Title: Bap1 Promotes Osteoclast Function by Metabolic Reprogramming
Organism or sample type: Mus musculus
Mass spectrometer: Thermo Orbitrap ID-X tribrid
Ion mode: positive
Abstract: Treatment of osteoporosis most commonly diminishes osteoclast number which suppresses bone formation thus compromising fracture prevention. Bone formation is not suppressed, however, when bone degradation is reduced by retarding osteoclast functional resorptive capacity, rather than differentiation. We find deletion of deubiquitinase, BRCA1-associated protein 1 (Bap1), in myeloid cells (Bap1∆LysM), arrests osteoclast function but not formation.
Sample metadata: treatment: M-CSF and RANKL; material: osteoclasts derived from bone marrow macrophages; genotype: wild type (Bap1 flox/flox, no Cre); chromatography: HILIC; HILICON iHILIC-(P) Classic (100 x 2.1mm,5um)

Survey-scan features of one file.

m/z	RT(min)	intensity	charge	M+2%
165.113	7.09	1.7e4	-	-
166.086	7.09	1.6e4	-	-
400.230	7.09	1.5e4	-	-
422.225	7.09	1.3e4	-	-
120.056	7.09	8.6e3	-	-
289.162	7.13	1.4e5	1	-
244.166	7.13	1.3e5	1	-
460.251	7.13	4.6e4	-	-
552.283	7.13	3.8e4	2	-
263.148	7.13	2.7e4	-	-
397.724	7.13	2.6e4	-	-
490.940	7.13	2.3e4	-	-
553.273	7.13	2.0e4	-	-
518.257	7.13	1.8e4	-	-
274.187	7.13	1.4e4	-	-
217.166	7.13	1.3e4	-	-
288.203	7.13	1.2e4	-	-
500.780	7.13	1.1e4	-	-
717.705	7.16	1.7e5	3	-
275.171	7.16	1.6e5	1	-
329.193	7.16	1.5e5	1	-
304.162	7.16	8.0e4	-	-
430.241	7.16	6.7e4	-	-
346.209	7.16	5.6e4	-	-
538.781	7.16	4.8e4	-	-
507.760	7.16	3.7e4	2	-
402.235	7.16	3.0e4	-	-
463.588	7.16	2.6e4	-	-
368.709	7.16	2.6e4	-	-
115.123	7.16	2.3e4	-	-
517.286	7.16	2.3e4	2	-
387.217	7.16	2.1e4	-	-
391.194	7.16	1.5e4	-	-
513.278	7.16	1.4e4	-	-
261.156	7.19	1.4e5	1	-
218.125	7.19	6.8e4	-	-
379.730	7.19	6.3e4	2	-
352.208	7.19	5.9e4	2	-
438.264	7.19	4.5e4	2	-
360.199	7.19	4.5e4	-	-
538.530	7.19	4.3e4	2	-
387.727	7.19	2.8e4	-	-
316.192	7.19	2.7e4	-	-
254.635	7.19	2.5e4	-	-
256.127	7.19	1.9e4	-	-
488.258	7.19	1.8e4	-	-
498.132	7.19	1.8e4	-	-
419.225	7.19	1.5e4	-	-
427.236	7.19	1.4e4	-	-
444.220	7.19	1.4e4	-	-
390.210	7.22	9.7e4	1	-
420.220	7.22	9.0e4	-	-
434.225	7.22	5.7e4	-	-
88.076	7.22	3.7e4	-	-
644.300	7.22	2.6e4	-	-
392.737	7.22	2.1e4	-	-
504.285	7.22	2.0e4	-	-
403.231	7.22	1.9e4	-	-
106.053	7.22	1.8e4	-	-
421.236	7.22	1.6e4	-	-
586.823	7.22	1.4e4	-	-
447.220	7.22	1.4e4	-	-
473.264	7.22	1.3e4	-	-
107.060	7.22	1.2e4	-	-
114.091	7.22	1.2e4	-	-
191.104	7.22	1.2e4	-	-
607.633	7.22	1.0e4	-	-
663.324	7.22	8.9e3	-	-
375.199	7.25	5.8e4	-	-
522.203	7.25	3.1e4	-	-
371.234	7.25	2.7e4	-	-
481.241	7.25	2.7e4	-	-
612.817	7.25	2.6e4	2	-
386.199	7.25	2.3e4	-	-
368.690	7.25	2.1e4	-	-
123.092	7.25	1.7e4	-	-
539.637	7.25	1.6e4	-	-
540.306	7.25	1.5e4	-	-
371.726	7.25	1.5e4	-	-
150.055	7.25	1.2e4	-	-
111.080	7.25	8.9e3	-	-
351.711	7.28	5.8e4	-	-
173.479	7.28	4.9e4	-	-
346.041	7.28	2.5e4	-	-
419.719	7.28	2.4e4	-	-
393.173	7.28	2.3e4	-	-
628.378	7.28	2.3e4	-	-
418.199	7.28	2.3e4	-	-
351.206	7.28	1.7e4	-	-
222.149	7.28	1.3e4	-	-
362.204	7.31	3.7e4	-	-
483.244	7.31	3.1e4	-	-
389.214	7.31	2.5e4	-	-
532.187	7.31	2.1e4	-	-
427.746	7.31	2.1e4	-	-
361.183	7.31	1.9e4	-	-
452.736	7.31	1.4e4	-	-
91.054	7.31	1.2e4	-	-
401.233	7.31	1.2e4	-	-
567.292	7.31	9.7e3	-	-
423.233	7.34	1.1e5	2	-
376.194	7.34	6.5e4	-	-
197.176	7.34	5.8e4	-	-
322.696	7.34	3.1e4	-	-
235.913	7.34	3.0e4	-	-
365.167	7.34	2.8e4	-	-
760.709	7.34	2.3e4	3	-
518.268	7.34	2.2e4	-	-
656.343	7.34	1.9e4	-	-
331.209	7.34	1.7e4	-	-
631.150	7.34	1.6e4	-	-
260.197	7.34	1.2e4	-	-
216.171	7.37	5.6e4	-	-
437.564	7.37	2.6e4	-	-
467.247	7.37	2.4e4	2	-
298.097	7.37	2.4e4	-	-
517.857	7.37	2.1e4	-	-
517.456	7.37	1.9e4	-	-
661.268	7.37	1.5e4	-	-
128.071	7.37	1.3e4	-	-
449.236	7.37	9.8e3	-	-
98.071	7.41	1.8e5	-	-
230.186	7.41	1.2e5	-	-
115.087	7.41	9.5e4	-	-
319.173	7.41	6.9e4	1	-
361.191	7.41	6.6e4	2	-
545.276	7.41	6.6e4	-	-
589.044	7.41	6.0e4	-	-
273.174	7.41	4.9e4	2	-
567.062	7.41	4.4e4	-	-
472.731	7.41	4.0e4	-	-
142.086	7.41	3.6e4	-	-
422.036	7.41	3.4e4	-	-
895.698	7.41	3.3e4	-	-
250.093	7.41	2.4e4	-	-
697.315	7.41	2.2e4	-	-
895.446	7.41	2.2e4	-	-
430.742	7.41	2.1e4	-	-
318.300	7.41	1.8e4	-	-
343.216	7.41	1.8e4	-	-
386.714	7.41	1.7e4	-	-
435.743	7.41	1.6e4	-	-
97.065	7.41	1.4e4	-	-
152.107	7.41	1.2e4	-	-
187.108	7.41	1.2e4	-	-
204.134	7.44	2.1e5	1	-
574.298	7.44	5.1e4	3	-
430.223	7.44	5.0e4	1	-
414.236	7.44	4.9e4	3	-
363.853	7.44	3.8e4	3	-
410.232	7.44	3.4e4	-	-
307.122	7.44	3.2e4	-	-
889.433	7.44	2.2e4	-	-
545.777	7.44	2.0e4	-	-
417.220	7.44	1.8e4	-	-
531.303	7.44	1.4e4	-	-
723.371	7.44	1.4e4	3	-
365.207	7.44	1.3e4	-	-
651.096	7.44	1.1e4	-	-
358.221	7.47	6.4e4	2	-
356.211	7.47	6.1e4	2	-
173.479	7.47	3.9e4	-	-
374.714	7.47	3.9e4	-	-
365.062	7.47	2.3e4	-	-
287.146	7.47	2.0e4	-	-
266.166	7.47	1.6e4	-	-
304.169	7.47	1.4e4	-	-
386.725	7.47	1.4e4	-	-
445.246	7.47	1.3e4	-	-
378.709	7.47	1.0e4	-	-
287.177	7.50	1.4e5	2	-
152.057	7.50	1.3e5	-	-
386.047	7.50	1.0e5	1	-
293.682	7.50	4.3e4	-	-
291.130	7.50	3.6e4	-	-
611.345	7.50	2.7e4	2	-
291.166	7.50	2.7e4	-	-
425.216	7.50	2.3e4	-	-
315.688	7.50	2.3e4	-	-
298.137	7.50	2.1e4	-	-
552.287	7.50	1.9e4	2	-
318.177	7.50	1.8e4	-	-
494.666	7.50	1.7e4	-	-
130.086	7.50	1.6e4	-	-
338.342	7.50	1.5e4	-	-
356.512	7.50	1.4e4	-	-
388.219	7.50	1.4e4	-	-
302.219	7.50	1.3e4	-	-
416.225	7.50	1.3e4	-	-
447.744	7.50	1.2e4	-	-
304.300	7.50	1.2e4	-	-
442.043	7.50	1.2e4	-	-
241.155	7.50	1.1e4	-	-
148.087	7.50	8.6e3	-	-
232.140	7.53	7.6e4	-	-
330.693	7.53	4.0e4	-	-
474.275	7.53	2.7e4	-	-
392.519	7.53	2.4e4	-	-
337.203	7.53	1.6e4	-	-
96.044	7.53	1.5e4	-	-
582.271	7.53	1.5e4	-	-
566.801	7.53	1.4e4	-	-
408.029	7.53	1.4e4	-	-
431.243	7.53	1.2e4	-	-
252.163	7.53	1.2e4	-	-
553.273	7.53	9.3e3	-	-
408.253	7.56	3.6e4	2	-
289.162	7.56	3.1e4	-	-
372.722	7.56	2.8e4	2	-
406.204	7.56	2.2e4	-	-
461.188	7.56	1.9e4	-	-
380.719	7.56	1.9e4	-	-
276.196	7.56	1.8e4	-	-
391.766	7.56	1.8e4	-	-
430.975	7.56	1.7e4	-	-
557.789	7.56	1.5e4	-	-
586.356	7.56	1.3e4	-	-
680.480	7.56	9.4e3	-	-
417.240	7.59	2.1e5	2	-
497.259	7.59	9.9e4	2	-
345.201	7.59	5.4e4	2	-
572.299	7.59	4.3e4	3	-
337.191	7.59	3.2e4	-	-
552.772	7.59	3.0e4	-	-
308.693	7.59	2.4e4	-	-
457.593	7.59	1.9e4	3	-
195.123	7.59	1.7e4	-	-
174.077	7.59	1.6e4	-	-
280.169	7.59	1.5e4	-	-
378.199	7.59	1.4e4	-	-
414.702	7.59	1.4e4	-	-
480.615	7.59	1.0e4	-	-
489.245	7.59	8.5e3	-	-
419.245	7.62	7.8e4	2	-
234.077	7.62	5.3e4	-	-
456.761	7.62	2.6e4	2	-
447.242	7.62	2.3e4	-	-
308.680	7.62	1.5e4	-	-
332.676	7.62	1.4e4	-	-
373.711	7.62	1.4e4	-	-
323.685	7.62	1.3e4	-	-
243.074	7.62	1.1e4	-	-
85.076	7.62	8.9e3	-	-
427.095	7.66	8.5e4	-	-
261.156	7.66	3.2e4	-	-
261.037	7.66	2.7e4	-	-
316.690	7.66	2.1e4	-	-
685.807	7.66	2.0e4	-	-
748.379	7.66	2.0e4	-	-
674.815	7.69	2.4e5	2	-
486.298	7.69	1.4e5	2	-
351.213	7.69	1.1e5	2	-
538.827	7.69	3.1e4	2	-
547.258	7.69	3.0e4	-	-
588.074	7.69	2.7e4	-	-
308.674	7.69	2.6e4	-	-
739.364	7.69	2.3e4	-	-
239.139	7.69	1.8e4	-	-
701.419	7.69	1.7e4	-	-
502.268	7.69	1.4e4	-	-
372.716	7.69	1.1e4	-	-
474.965	7.69	1.0e4	-	-
139.087	7.69	1.0e4	-	-
144.066	7.69	9.7e3	-	-
108.068	7.69	9.2e3	-	-
258.110	7.72	1.8e5	-	-
484.749	7.72	7.5e4	2	-
273.174	7.72	7.0e4	-	-
277.103	7.72	5.5e4	-	-
126.022	7.72	5.3e4	-	-
569.299	7.72	2.3e4	-	-
698.989	7.72	1.9e4	-	-
545.341	7.72	1.8e4	-	-
303.198	7.72	1.7e4	-	-
684.256	7.72	1.7e4	-	-
162.113	7.72	1.3e4	-	-
126.077	7.72	1.0e4	-	-
250.051	7.72	9.4e3	-	-
100.051	7.72	9.1e3	-	-
98.071	7.75	1.8e5	-	-
545.953	7.75	4.6e4	3	-
399.763	7.75	2.4e4	2	-
323.698	7.75	2.3e4	-	-
654.186	7.75	2.3e4	-	-
322.180	7.75	2.1e4	-	-
342.244	7.75	1.9e4	-	-
419.730	7.75	1.7e4	-	-
304.169	7.75	1.4e4	-	-
280.661	7.75	1.4e4	-	-
122.098	7.75	1.2e4	-	-
295.150	7.75	8.7e3	-	-
808.374	7.78	1.7e5	3	-
263.087	7.78	5.5e4	-	-
390.221	7.78	2.7e4	2	-
512.278	7.78	2.7e4	2	-
324.186	7.78	2.6e4	-	-
362.205	7.78	2.6e4	-	-
259.171	7.78	2.5e4	-	-
517.334	7.78	2.1e4	-	-
493.767	7.78	1.8e4	-	-
295.679	7.78	1.8e4	-	-
302.054	7.78	1.8e4	-	-
510.194	7.78	1.6e4	-	-
303.203	7.78	1.5e4	-	-
146.165	7.78	1.2e4	-	-
132.066	7.78	1.1e4	-	-
474.583	7.78	1.0e4	-	-
505.257	7.81	1.6e5	2	-
445.738	7.81	1.0e5	2	-
74.096	7.81	9.2e4	-	-
415.715	7.81	5.7e4	2	-
494.295	7.81	2.8e4	-	-
205.118	7.81	1.8e4	-	-
352.196	7.81	1.4e4	-	-
458.922	7.81	1.4e4	-	-
239.149	7.81	1.1e4	-	-
444.379	7.81	9.4e3	-	-
169.097	7.81	9.3e3	-	-
185.092	7.81	8.9e3	-	-
102.128	7.84	1.9e5	-	-
782.907	7.84	5.7e4	2	-
851.071	7.84	5.7e4	3	-
919.953	7.84	3.9e4	-	-
170.118	7.84	3.3e4	-	-
493.306	7.84	3.2e4	2	-
919.702	7.84	3.1e4	-	-
111.092	7.84	2.5e4	-	-
249.072	7.84	2.5e4	-	-
358.700	7.84	2.3e4	-	-
391.717	7.84	2.0e4	-	-
435.570	7.84	1.5e4	-	-
115.123	7.84	1.4e4	-	-
322.192	7.84	9.2e3	-	-
522.274	7.87	2.0e5	3	-
272.202	7.87	1.6e5	2	-
340.081	7.87	1.1e5	-	-
508.003	7.87	1.0e5	-	-
529.972	7.87	2.2e4	-	-
142.939	7.87	1.6e4	-	-
612.815	7.87	1.2e4	-	-
653.353	7.87	1.1e4	-	-
102.055	7.87	1.1e4	-	-
346.181	7.87	8.9e3	-	-
128.118	7.87	8.3e3	-	-
948.464	7.91	1.6e5	-	-
948.213	7.91	1.3e5	2	-
947.962	7.91	6.9e4	1	-
518.245	7.91	3.7e4	-	-
301.685	7.91	3.5e4	-	-
572.340	7.91	2.6e4	-	-
444.220	7.91	2.3e4	-	-
315.185	7.91	2.3e4	-	-
309.138	7.91	2.0e4	-	-
428.274	7.91	1.7e4	-	-
188.074	7.91	1.5e4	-	-
691.182	7.91	1.3e4	-	-
285.125	7.91	1.3e4	-	-
558.804	7.91	1.3e4	-	-
548.804	7.91	1.1e4	-	-
337.185	7.91	8.8e3	-	-
143.082	7.91	8.7e3	-	-
146.980	7.94	1.3e5	-	-
115.087	7.94	1.2e5	-	-
286.674	7.94	8.5e4	-	-
604.385	7.94	6.8e4	1	-
176.093	7.94	6.7e4	-	-
943.808	7.94	3.1e4	3	-
758.773	7.94	2.7e4	-	-
438.744	7.94	2.6e4	2	-
327.724	7.94	2.3e4	-	-
277.668	7.94	2.1e4	-	-
152.082	7.94	2.1e4	-	-
460.743	7.94	1.4e4	-	-
991.230	7.94	1.2e4	-	-
645.411	7.94	1.1e4	-	-
344.703	7.94	1.0e4	-	-
101.107	7.94	9.7e3	-	-
148.087	7.94	9.1e3	-	-
154.061	7.94	8.6e3	-	-
744.083	7.97	2.2e5	1	6
98.071	7.97	1.9e5	-	-
484.277	7.97	5.5e4	1	-
262.140	7.97	5.3e4	-	-
590.090	7.97	4.5e4	-	-
444.032	7.97	4.0e4	-	-
445.720	7.97	3.6e4	-	-
273.161	7.97	2.6e4	-	-
444.257	7.97	2.4e4	-	-
344.229	7.97	2.0e4	-	-
477.576	7.97	1.9e4	3	-
470.278	7.97	1.2e4	-	-
403.735	7.97	1.1e4	-	-
766.064	7.97	1.1e4	-	-
108.056	7.97	9.7e3	-	-
168.065	7.97	9.4e3	-	-
290.146	8.00	8.6e4	-	-
498.595	8.00	5.3e4	3	-
277.103	8.00	4.7e4	-	-
535.094	8.00	4.6e4	-	-
534.693	8.00	3.6e4	-	-
